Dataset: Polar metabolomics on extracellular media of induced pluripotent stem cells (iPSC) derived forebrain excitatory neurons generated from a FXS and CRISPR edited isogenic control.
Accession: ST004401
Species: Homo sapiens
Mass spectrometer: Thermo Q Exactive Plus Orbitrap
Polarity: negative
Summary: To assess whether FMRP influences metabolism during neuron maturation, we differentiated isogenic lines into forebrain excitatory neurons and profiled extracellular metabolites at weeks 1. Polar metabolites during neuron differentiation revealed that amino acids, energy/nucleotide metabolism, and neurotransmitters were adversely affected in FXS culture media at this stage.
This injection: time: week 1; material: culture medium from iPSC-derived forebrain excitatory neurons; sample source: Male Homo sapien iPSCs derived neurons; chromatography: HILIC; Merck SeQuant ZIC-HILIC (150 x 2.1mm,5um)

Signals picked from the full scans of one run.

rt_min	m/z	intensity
7.01	271.095	5.2e4
7.01	139.014	5.2e4
7.01	226.084	5.2e4
7.01	236.094	5.2e4
7.01	231.100	5.0e4
7.01	240.100	4.9e4
7.01	296.127	4.9e4
7.01	245.115	4.5e4
7.01	135.038	4.4e4
7.01	242.068	4.4e4
7.01	256.085	4.4e4
7.01	248.079	4.4e4
7.01	234.100	4.4e4
7.01	276.100	4.2e4
7.01	253.121	4.1e4
7.01	137.071	4.1e4
7.01	308.127	4.0e4
7.01	280.132	4.0e4
7.01	268.095	3.9e4
7.01	316.024	3.9e4
7.01	270.111	3.8e4
7.01	254.116	3.7e4
7.01	99.008	3.7e4
7.01	229.109	3.5e4
7.01	265.121	3.5e4
7.01	256.095	3.4e4
7.01	283.131	3.4e4
7.01	235.074	3.3e4
7.01	265.084	3.2e4
7.01	241.120	3.2e4
7.01	280.095	3.2e4
7.01	224.057	3.2e4
7.01	271.131	3.1e4
7.01	221.067	3.1e4
7.01	441.137	6.1e4
7.03	217.096	2.1e5
7.03	433.206	8.5e4
7.03	302.080	8.1e4
7.03	220.101	3.4e4
7.03	476.180	2.9e4
